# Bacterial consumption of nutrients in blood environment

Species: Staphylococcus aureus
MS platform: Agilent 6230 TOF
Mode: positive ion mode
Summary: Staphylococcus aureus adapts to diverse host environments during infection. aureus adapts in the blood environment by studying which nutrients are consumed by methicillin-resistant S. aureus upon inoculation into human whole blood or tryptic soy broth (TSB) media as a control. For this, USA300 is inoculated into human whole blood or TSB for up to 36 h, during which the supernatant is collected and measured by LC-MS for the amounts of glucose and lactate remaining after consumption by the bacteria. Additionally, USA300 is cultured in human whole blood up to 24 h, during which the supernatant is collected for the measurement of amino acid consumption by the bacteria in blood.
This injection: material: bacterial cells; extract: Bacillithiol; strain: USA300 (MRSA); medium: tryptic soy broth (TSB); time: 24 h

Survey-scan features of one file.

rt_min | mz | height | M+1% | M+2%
21.05 | 150.125 | 6.3e3 | - | -
21.07 | 224.096 | 6.2e3 | - | -
21.09 | 178.134 | 8.5e3 | - | -
21.09 | 191.053 | 6.7e3 | - | -
21.10 | 500.694 | 7.8e3 | - | -
21.12 | 144.120 | 8.4e3 | - | -
21.12 | 279.072 | 8.3e3 | - | -
21.15 | 271.049 | 6.0e3 | - | -
21.17 | 195.112 | 6.3e3 | - | -
21.19 | 91.072 | 7.8e3 | - | -
21.22 | 221.117 | 7.5e3 | - | -
21.24 | 184.094 | 1.2e4 | - | -
21.34 | 227.122 | 6.7e3 | - | -
21.42 | 186.066 | 6.4e3 | - | -
21.45 | 279.074 | 8.5e3 | - | -
21.47 | 184.090 | 1.2e4 | - | -
21.52 | 195.116 | 7.2e3 | - | -
21.54 | 178.134 | 8.8e3 | - | -
21.54 | 221.118 | 7.6e3 | - | -
21.55 | 177.090 | 1.3e4 | - | -
21.57 | 209.083 | 8.0e3 | - | -
21.57 | 143.029 | 6.6e3 | - | -
21.59 | 335.110 | 6.1e3 | - | -
21.64 | 227.126 | 7.0e3 | - | -
21.72 | 500.694 | 8.0e3 | - | -
21.72 | 245.057 | 7.8e3 | - | -
21.74 | 227.123 | 6.1e3 | - | -
21.77 | 183.092 | 2.0e4 | - | -
21.79 | 200.003 | 8.5e3 | - | -
21.84 | 200.000 | 8.4e3 | - | -
22.03 | 200.000 | 9.0e3 | - | -
22.03 | 91.070 | 8.1e3 | - | -
22.07 | 103.124 | 1.1e4 | - | -
22.07 | 227.124 | 6.9e3 | - | -
22.15 | 285.093 | 7.3e3 | - | -
22.18 | 184.090 | 1.2e4 | - | -
22.18 | 305.128 | 7.9e3 | - | -
22.20 | 103.123 | 1.1e4 | - | -
22.22 | 103.092 | 2.5e4 | - | -
22.30 | 183.092 | 2.0e4 | - | -
